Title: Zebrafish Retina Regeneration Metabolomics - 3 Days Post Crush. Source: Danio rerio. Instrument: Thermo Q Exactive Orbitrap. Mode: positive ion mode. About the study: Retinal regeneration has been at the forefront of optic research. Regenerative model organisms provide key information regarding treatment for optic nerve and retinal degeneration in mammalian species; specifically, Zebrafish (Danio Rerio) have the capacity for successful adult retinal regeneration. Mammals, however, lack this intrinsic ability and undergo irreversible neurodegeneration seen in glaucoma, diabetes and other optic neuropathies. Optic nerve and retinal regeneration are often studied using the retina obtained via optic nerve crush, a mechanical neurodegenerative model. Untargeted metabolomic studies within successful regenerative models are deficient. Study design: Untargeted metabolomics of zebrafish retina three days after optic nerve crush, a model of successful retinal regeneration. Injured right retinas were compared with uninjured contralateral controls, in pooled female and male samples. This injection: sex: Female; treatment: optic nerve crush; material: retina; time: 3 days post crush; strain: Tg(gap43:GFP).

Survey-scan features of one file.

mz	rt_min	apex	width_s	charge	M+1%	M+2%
76.031	7.74	2.3e5	16	-	-	-
116.011	7.74	2.1e5	14	-	-	-
75.071	7.74	1.9e5	5	-	-	-
377.232	7.74	1.8e5	10	-	-	-
185.127	7.74	1.4e5	10	-	-	-
135.114	7.76	1.3e6	16	-	-	-
260.171	7.76	9.0e5	12	-	-	-
361.270	7.76	7.4e5	7	-	-	-
179.132	7.76	7.1e5	15	-	-	-
182.145	7.76	6.7e5	16	-	-	-
197.101	7.76	3.9e5	14	-	-	-
278.063	7.76	2.0e5	10	-	-	-
246.181	7.76	1.6e5	21	-	-	-
117.104	7.76	1.5e5	13	-	-	-
181.135	7.77	1.8e6	7	-	-	-
175.115	7.77	4.2e5	15	-	-	-
175.116	7.77	3.6e5	14	-	-	-
237.016	7.77	3.5e5	12	-	-	-
164.113	7.79	1.3e6	14	-	-	-
463.150	7.79	5.9e5	13	-	-	-
324.059	7.79	4.6e5	18	-	-	-
301.098	7.79	3.6e5	15	-	-	-
73.065	7.79	3.1e5	7	-	-	-
225.103	7.79	2.0e5	15	-	-	-
75.092	7.79	1.9e5	7	-	-	-
338.030	7.79	1.4e5	14	-	-	-
149.953	7.79	1.4e5	10	-	-	-
273.037	7.79	1.4e5	14	-	-	-
181.135	7.81	1.8e6	14	-	-	-
219.005	7.81	4.7e5	13	-	-	-
323.080	7.81	4.0e5	36	-	-	-
313.029	7.83	2.1e5	20	-	-	-
181.158	7.84	1.4e5	16	-	-	-
387.719	7.86	5.9e5	9	-	-	-
182.985	7.86	3.7e5	52	-	-	-
181.074	7.86	1.6e5	6	-	-	-
257.124	7.88	7.7e5	16	1	13	-
346.041	7.88	1.5e5	14	-	-	-
141.959	7.90	7.8e5	71	-	-	-
142.948	7.90	5.9e5	19	-	-	-
181.144	7.91	1.3e6	16	-	-	-
335.073	7.91	6.5e5	4	-	-	-
159.969	7.91	2.0e5	45	-	-	-
357.055	7.91	1.9e5	4	-	-	-
258.091	7.93	9.3e5	18	-	-	-
289.053	7.93	3.2e5	6	-	-	-
262.907	7.93	1.7e5	14	-	-	-
169.095	7.95	1.9e6	6	1	7	4
181.136	7.95	9.5e5	12	-	-	-
344.058	7.95	4.9e5	17	-	-	-
333.167	7.95	4.6e5	7	1	18	-
191.077	7.95	3.0e5	6	-	-	-
429.124	7.95	2.1e5	5	-	-	-
147.116	7.95	1.9e5	7	-	-	-
84.081	7.97	6.6e5	13	-	-	-
129.102	7.97	6.6e5	10	-	-	-
191.139	7.97	3.8e5	12	-	-	-
538.153	7.97	3.4e5	4	-	-	-
491.253	7.97	2.5e5	8	-	-	-
686.098	7.97	2.3e5	6	-	-	-
148.110	7.97	2.2e5	9	-	-	-
197.128	7.97	1.7e5	8	-	-	-
144.102	7.98	3.1e6	6	1	9	-
162.132	7.98	1.7e6	7	-	-	-
664.116	7.98	1.4e6	8	1	23	4
279.127	7.98	9.2e5	10	1	13	-
140.067	7.98	9.0e5	13	-	-	-
123.055	7.98	3.4e5	26	-	-	-
225.016	7.98	3.3e5	16	-	-	-
235.165	7.98	3.1e5	8	-	-	-
70.066	7.98	2.5e5	26	-	-	-
316.096	7.98	2.3e5	20	-	-	-
273.119	7.98	2.3e5	9	-	-	-
212.103	7.98	2.3e5	19	-	-	-
332.561	7.98	1.9e5	7	-	-	-
246.156	8.00	2.5e6	8	1	11	-
243.026	8.00	3.0e5	18	-	-	-
207.005	8.00	1.8e5	12	-	-	-
608.088	8.02	1.5e6	5	1	23	-
115.087	8.02	1.5e6	8	-	-	-
147.076	8.02	9.1e5	7	-	-	-
138.055	8.02	8.8e5	5	-	-	-
730.237	8.02	8.1e5	5	1	31	-
260.070	8.02	8.1e5	7	1	9	-
332.095	8.02	8.0e5	13	1	13	-
148.060	8.02	7.9e5	7	-	-	-
630.070	8.02	7.9e5	5	1	22	-
130.050	8.02	7.4e5	7	-	-	-
754.194	8.02	5.7e5	5	-	-	-
227.114	8.02	5.2e5	7	-	-	-
168.065	8.02	4.3e5	4	-	-	-
348.070	8.02	3.7e5	8	-	-	-
405.009	8.02	2.8e5	4	-	-	-
652.052	8.02	2.5e5	5	-	-	-
415.184	8.02	2.3e5	7	-	-	-
202.064	8.02	2.2e5	6	-	-	-
355.171	8.02	1.7e5	4	-	-	-
134.081	8.02	1.6e5	15	-	-	-
776.176	8.02	1.5e5	5	-	-	-
367.134	8.02	1.4e5	4	-	-	-
